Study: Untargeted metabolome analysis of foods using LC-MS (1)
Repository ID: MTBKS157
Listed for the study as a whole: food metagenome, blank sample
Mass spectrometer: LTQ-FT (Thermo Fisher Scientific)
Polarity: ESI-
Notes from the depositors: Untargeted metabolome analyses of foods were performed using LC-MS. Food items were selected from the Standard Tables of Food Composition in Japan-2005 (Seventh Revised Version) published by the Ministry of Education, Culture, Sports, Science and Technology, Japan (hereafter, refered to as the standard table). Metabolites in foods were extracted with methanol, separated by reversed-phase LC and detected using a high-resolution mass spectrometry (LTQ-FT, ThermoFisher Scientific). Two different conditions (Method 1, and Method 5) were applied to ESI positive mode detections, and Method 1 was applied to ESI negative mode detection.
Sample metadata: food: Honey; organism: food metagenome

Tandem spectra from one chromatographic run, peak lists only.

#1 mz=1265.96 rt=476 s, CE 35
mz | relative abundance
--- | ---
470.26 | 11
721.42 | 3
1006.12 | 7
1106.03 | 100

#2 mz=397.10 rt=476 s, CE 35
mz | relative abundance
--- | ---
179.21 | 3
193.03 | 2
323.22 | 100
339.50 | 5
350.83 | 71
353.30 | 3
369.16 | 1
378.65 | 2

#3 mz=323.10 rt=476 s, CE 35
mz | relative abundance
--- | ---
113.02 | 12
113.89 | 14
144.13 | 11
160.99 | 17
162.12 | 18
167.01 | 10
221.98 | 22
232.85 | 34
233.92 | 34
261.87 | 23
278.04 | 10
279.98 | 100
305.63 | 30
306.52 | 12

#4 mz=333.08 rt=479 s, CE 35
mz | relative abundance
--- | ---
125.10 | 2
171.08 | 4
196.97 | 2
208.63 | 10
244.08 | 4
286.98 | 100
287.60 | 2
288.86 | 4
301.88 | 5
314.95 | 6

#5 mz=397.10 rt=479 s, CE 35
mz | relative abundance
--- | ---
291.02 | 3
300.73 | 3
305.35 | 5
323.00 | 73
323.68 | 10
325.68 | 2
351.01 | 100
352.96 | 6
355.08 | 3
367.01 | 1
368.64 | 5
379.04 | 2
387.35 | 3

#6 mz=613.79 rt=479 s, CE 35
mz | relative abundance
--- | ---
307.93 | 19
545.87 | 19
567.92 | 41
569.10 | 26
581.46 | 28
583.91 | 51
585.07 | 26
595.76 | 30
605.56 | 42
613.88 | 100

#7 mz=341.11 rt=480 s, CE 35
mz | relative abundance
--- | ---
112.95 | 8
149.06 | 11
150.01 | 4
161.13 | 23
178.97 | 33
201.92 | 4
221.21 | 3
279.30 | 14
295.07 | 60
296.82 | 100
298.81 | 11
321.27 | 4
322.88 | 33
324.01 | 7

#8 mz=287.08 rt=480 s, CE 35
mz | relative abundance
--- | ---
125.07 | 36
143.15 | 88
149.06 | 16
161.02 | 34
179.30 | 22
191.07 | 29
209.06 | 16
215.18 | 18
240.84 | 69
243.07 | 64
244.72 | 18
257.09 | 100
258.91 | 41
269.10 | 33

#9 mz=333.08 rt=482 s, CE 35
mz | relative abundance
--- | ---
124.61 | 3
191.05 | 10
209.06 | 2
271.18 | 4
275.09 | 5
286.98 | 100
305.14 | 12
311.52 | 3
315.03 | 24

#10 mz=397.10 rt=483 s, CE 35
mz | relative abundance
--- | ---
144.93 | 2
161.13 | 3
170.98 | 2
212.76 | 10
287.45 | 1
303.23 | 5
305.14 | 1
323.25 | 100
324.04 | 1
335.38 | 3
351.11 | 86
352.86 | 4
360.97 | 3
373.86 | 11

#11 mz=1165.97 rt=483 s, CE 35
mz | relative abundance
--- | ---
550.69 | 14
613.00 | 3
1006.04 | 100
1107.22 | 6
1145.82 | 7
1165.92 | 5

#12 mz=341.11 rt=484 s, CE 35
mz | relative abundance
--- | ---
100.90 | 17
118.97 | 28
131.02 | 7
142.94 | 8
153.03 | 9
173.15 | 10
179.03 | 100
191.07 | 7
202.85 | 8
279.16 | 11
281.35 | 9
295.09 | 83
296.77 | 96
341.06 | 13

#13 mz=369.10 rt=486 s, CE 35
mz | relative abundance
--- | ---
323.14 | 100

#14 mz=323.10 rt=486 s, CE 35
mz | relative abundance
--- | ---
100.94 | 16
112.99 | 16
124.93 | 6
143.07 | 31
160.96 | 100
178.85 | 6
196.94 | 5
203.09 | 11
221.06 | 24
227.16 | 5
233.06 | 58
235.15 | 8
277.07 | 22
305.13 | 61

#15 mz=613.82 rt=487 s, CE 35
mz | relative abundance
--- | ---
512.62 | 23
520.68 | 11
521.85 | 21
538.95 | 14
566.16 | 20
567.62 | 24
568.28 | 45
569.22 | 14
586.86 | 100

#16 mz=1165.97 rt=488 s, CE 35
mz | relative abundance
--- | ---
661.49 | 8
906.08 | 4
1006.06 | 100

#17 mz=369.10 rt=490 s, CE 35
mz | relative abundance
--- | ---
323.11 | 100

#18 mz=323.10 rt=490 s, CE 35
mz | relative abundance
--- | ---
100.96 | 8
112.88 | 16
118.97 | 7
142.91 | 21
160.99 | 100
179.09 | 13
196.98 | 7
203.07 | 11
221.02 | 17
233.10 | 50
235.12 | 11
245.19 | 9
276.87 | 19
305.12 | 39

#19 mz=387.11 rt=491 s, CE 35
mz | relative abundance
--- | ---
163.11 | 1
227.29 | 1
295.18 | 1
298.93 | 2
341.17 | 100
354.88 | 2
368.87 | 7
371.80 | 2

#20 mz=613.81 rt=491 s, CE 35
mz | relative abundance
--- | ---
484.31 | 36
496.50 | 34
522.99 | 53
565.50 | 66
567.91 | 23
582.70 | 28
590.26 | 38
596.85 | 100

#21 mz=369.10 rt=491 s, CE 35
mz | relative abundance
--- | ---
142.67 | 2
226.15 | 2
231.03 | 1
281.24 | 2
323.16 | 14
325.08 | 100
327.35 | 1

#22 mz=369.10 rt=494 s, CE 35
mz | relative abundance
--- | ---
323.14 | 100

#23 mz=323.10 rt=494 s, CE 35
mz | relative abundance
--- | ---
100.96 | 12
112.99 | 15
125.03 | 17
130.97 | 9
142.97 | 31
160.97 | 100
178.98 | 18
203.01 | 17
211.23 | 11
221.00 | 25
233.00 | 98
275.26 | 5
277.13 | 32
305.10 | 92

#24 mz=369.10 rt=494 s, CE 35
mz | relative abundance
--- | ---
323.16 | 11
324.20 | 100

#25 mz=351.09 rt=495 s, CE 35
mz | relative abundance
--- | ---
119.00 | 1
160.84 | 2
215.01 | 1
257.14 | 3
260.84 | 2
262.96 | 2
275.13 | 3
278.70 | 3
305.17 | 100
306.87 | 4
320.94 | 4
323.16 | 11
333.91 | 5
347.70 | 1

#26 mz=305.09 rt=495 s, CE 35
mz | relative abundance
--- | ---
96.93 | 9
112.90 | 11
125.04 | 34
127.11 | 18
142.98 | 12
161.04 | 27
174.86 | 27
179.04 | 24
215.04 | 21
259.03 | 100
261.03 | 54
261.74 | 10
277.26 | 21
287.00 | 58

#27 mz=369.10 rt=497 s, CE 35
mz | relative abundance
--- | ---
323.11 | 12
324.19 | 100
325.86 | 2
341.83 | 1

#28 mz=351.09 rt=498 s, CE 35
mz | relative abundance
--- | ---
142.92 | 2
161.09 | 2
179.05 | 1
255.50 | 4
260.98 | 6
262.78 | 1
305.06 | 100
307.92 | 2
322.06 | 1
323.12 | 7
333.10 | 6
333.90 | 2
342.34 | 2

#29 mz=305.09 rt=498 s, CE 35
mz | relative abundance
--- | ---
100.67 | 13
113.05 | 28
125.09 | 15
134.86 | 21
143.07 | 54
174.92 | 33
178.61 | 28
187.19 | 26
215.02 | 37
258.93 | 82
260.98 | 54
261.87 | 24
287.12 | 100
300.99 | 20

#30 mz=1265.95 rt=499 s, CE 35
mz | relative abundance
--- | ---
441.55 | 6
1022.49 | 8
1057.93 | 27
1105.99 | 100
1184.01 | 15
1207.52 | 24
1211.06 | 90
1220.09 | 17
1252.65 | 15

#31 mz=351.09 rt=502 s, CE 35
mz | relative abundance
--- | ---
137.22 | 1
143.12 | 2
160.98 | 1
169.04 | 1
204.85 | 2
261.06 | 2
262.95 | 2
264.89 | 1
287.23 | 3
305.09 | 100
307.11 | 6
323.19 | 13
332.70 | 1

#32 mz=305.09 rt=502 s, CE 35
mz | relative abundance
--- | ---
112.94 | 9
124.93 | 37
127.02 | 11
143.00 | 33
161.16 | 13
187.09 | 8
209.14 | 15
243.13 | 7
245.23 | 19
256.99 | 20
258.93 | 58
260.95 | 21
261.84 | 9
287.02 | 100

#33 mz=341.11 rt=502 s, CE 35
mz | relative abundance
--- | ---
113.15 | 15
118.79 | 12
124.85 | 5
160.87 | 13
178.91 | 90
221.21 | 14
256.35 | 10
269.07 | 30
281.00 | 5
295.15 | 100
296.96 | 63
297.79 | 14
311.13 | 13
322.94 | 54

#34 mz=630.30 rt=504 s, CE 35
mz | relative abundance
--- | ---
316.07 | 57
318.37 | 26
360.52 | 64
390.23 | 33
402.09 | 43
431.70 | 63
450.24 | 63
479.48 | 47
522.46 | 60
570.38 | 100
585.50 | 100
586.78 | 63
612.60 | 27
615.93 | 26

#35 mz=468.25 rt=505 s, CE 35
mz | relative abundance
--- | ---
270.04 | 6
288.17 | 26
300.21 | 7
318.11 | 49
348.10 | 23
360.23 | 22
378.19 | 100
380.00 | 5
389.97 | 15
407.79 | 13
420.24 | 4
421.95 | 4
445.13 | 4
450.33 | 15

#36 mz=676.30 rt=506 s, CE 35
mz | relative abundance
--- | ---
432.35 | 12
586.14 | 36
595.12 | 100
610.32 | 12
616.98 | 36
621.62 | 25
629.84 | 91
640.24 | 76
652.97 | 90
657.99 | 33
662.06 | 21

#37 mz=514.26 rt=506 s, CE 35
mz | relative abundance
--- | ---
212.84 | 85
379.01 | 66
398.08 | 100
467.86 | 71
489.05 | 56
494.96 | 71

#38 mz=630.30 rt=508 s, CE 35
mz | relative abundance
--- | ---
300.11 | 16
360.12 | 44
390.11 | 36
420.16 | 15
450.15 | 100
480.07 | 26
503.97 | 21
522.18 | 27
540.33 | 95
570.19 | 23
585.30 | 44
607.44 | 16
611.61 | 20
612.51 | 15

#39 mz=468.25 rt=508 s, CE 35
mz | relative abundance
--- | ---
258.27 | 9
288.20 | 27
300.19 | 2
318.01 | 30
330.12 | 4
342.17 | 3
347.96 | 13
360.23 | 12
364.24 | 4
378.04 | 100
390.18 | 6
408.12 | 30
424.00 | 3
450.24 | 18

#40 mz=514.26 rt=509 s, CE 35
mz | relative abundance
--- | ---
288.35 | 39
425.86 | 13
467.84 | 100
469.88 | 33
487.10 | 23
496.08 | 26
505.07 | 17

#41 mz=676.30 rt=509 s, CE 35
mz | relative abundance
--- | ---
588.22 | 27
656.46 | 100

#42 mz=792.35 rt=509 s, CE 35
mz | relative abundance
--- | ---
372.33 | 19
444.41 | 20
450.20 | 44
474.31 | 26
504.23 | 25
540.27 | 31
631.14 | 100
665.54 | 20
693.52 | 41
702.17 | 74
732.28 | 69
744.19 | 41
747.51 | 27
774.09 | 65

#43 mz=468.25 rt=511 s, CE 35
mz | relative abundance
--- | ---
258.30 | 12
288.23 | 24
300.26 | 9
318.10 | 31
330.03 | 4
347.93 | 13
360.21 | 23
372.27 | 6
378.12 | 100
390.22 | 8
408.11 | 27
420.15 | 6
449.75 | 3
450.41 | 18

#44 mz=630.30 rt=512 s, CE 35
mz | relative abundance
--- | ---
360.25 | 16
390.44 | 18
402.15 | 22
420.22 | 20
432.28 | 13
450.19 | 75
480.31 | 33
522.27 | 40
540.27 | 100
549.62 | 38
570.30 | 53
584.75 | 13
585.80 | 58
611.86 | 24

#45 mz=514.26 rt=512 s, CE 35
mz | relative abundance
--- | ---
240.67 | 46
258.02 | 54
395.79 | 25
422.23 | 26
441.23 | 72
442.12 | 16
450.08 | 19
454.04 | 17
467.81 | 35
470.21 | 12
496.19 | 100

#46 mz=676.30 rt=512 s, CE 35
mz | relative abundance
--- | ---
380.12 | 100
415.25 | 14
431.97 | 38
586.34 | 13
630.27 | 96
632.78 | 9
658.20 | 18

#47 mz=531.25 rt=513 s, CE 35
mz | relative abundance
--- | ---
258.25 | 10
270.37 | 11
274.45 | 6
288.17 | 83
300.28 | 12
318.06 | 33
324.44 | 6
342.23 | 6
348.11 | 15
360.25 | 51
378.06 | 100
408.02 | 13
450.05 | 6
468.13 | 18

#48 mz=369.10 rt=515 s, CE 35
mz | relative abundance
--- | ---
323.11 | 100

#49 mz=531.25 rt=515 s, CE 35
mz | relative abundance
--- | ---
258.34 | 10
270.31 | 12
288.28 | 84
300.29 | 20
304.32 | 6
318.16 | 66
330.31 | 13
342.22 | 10
348.09 | 12
360.05 | 38
378.03 | 100
407.96 | 10
450.30 | 7
468.20 | 48

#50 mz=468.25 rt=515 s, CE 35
mz | relative abundance
--- | ---
259.28 | 7
288.33 | 13
289.33 | 12
301.36 | 5
318.29 | 20
319.15 | 22
349.20 | 15
360.79 | 9
378.85 | 100
391.28 | 5
409.18 | 33
421.33 | 9
425.40 | 5
451.08 | 18

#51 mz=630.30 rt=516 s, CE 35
mz | relative abundance
--- | ---
343.24 | 37
391.07 | 30
421.04 | 25
450.86 | 96
519.76 | 40
523.22 | 43
540.03 | 23
541.05 | 48
550.38 | 100
571.07 | 81
576.79 | 72
582.87 | 47
585.97 | 79
613.24 | 40

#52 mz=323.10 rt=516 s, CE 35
mz | relative abundance
--- | ---
100.85 | 20
112.84 | 23
118.88 | 9
142.97 | 23
160.96 | 100
167.17 | 10
178.91 | 17
203.15 | 24
221.02 | 19
233.05 | 64
275.15 | 9
277.12 | 19
293.06 | 14
305.18 | 68

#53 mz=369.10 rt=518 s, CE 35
mz | relative abundance
--- | ---
323.13 | 100

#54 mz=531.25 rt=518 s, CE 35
mz | relative abundance
--- | ---
240.22 | 5
258.16 | 12
270.27 | 10
288.25 | 64
300.29 | 19
318.10 | 49
342.24 | 9
348.05 | 7
360.16 | 31
378.13 | 100
389.84 | 4
408.16 | 5
450.00 | 9
468.10 | 50

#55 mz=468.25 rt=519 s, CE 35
mz | relative abundance
--- | ---
288.28 | 13
289.27 | 21
300.61 | 7
318.16 | 8
319.04 | 25
349.25 | 10
361.24 | 18
372.33 | 8
377.96 | 9
379.02 | 100
380.00 | 9
409.13 | 50
423.07 | 14
451.18 | 11

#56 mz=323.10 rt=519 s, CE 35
mz | relative abundance
--- | ---
100.99 | 22
112.94 | 30
142.99 | 35
154.97 | 9
160.87 | 100
178.94 | 18
203.26 | 8
220.96 | 17
231.17 | 8
233.12 | 85
235.22 | 9
277.07 | 24
293.00 | 18
305.09 | 77

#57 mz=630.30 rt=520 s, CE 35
mz | relative abundance
--- | ---
360.19 | 15
421.22 | 49
431.93 | 19
433.12 | 16
450.46 | 26
451.28 | 40
511.12 | 12
519.87 | 14
541.14 | 100
571.05 | 28
576.78 | 28
583.48 | 21
586.06 | 97
612.48 | 13

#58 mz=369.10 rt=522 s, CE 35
mz | relative abundance
--- | ---
323.11 | 100

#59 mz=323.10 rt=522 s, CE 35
mz | relative abundance
--- | ---
100.97 | 36
112.97 | 31
124.89 | 4
142.97 | 18
161.01 | 100
167.16 | 7
178.93 | 11
203.10 | 24
221.13 | 23
233.06 | 64
235.25 | 9
277.10 | 25
303.33 | 4
305.12 | 57

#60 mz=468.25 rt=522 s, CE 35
mz | relative abundance
--- | ---
259.03 | 18
289.20 | 27
318.02 | 10
319.21 | 34
349.13 | 17
361.31 | 23
376.90 | 11
378.07 | 18
379.02 | 100
379.85 | 14
391.03 | 14
408.28 | 11
409.19 | 35
439.30 | 10
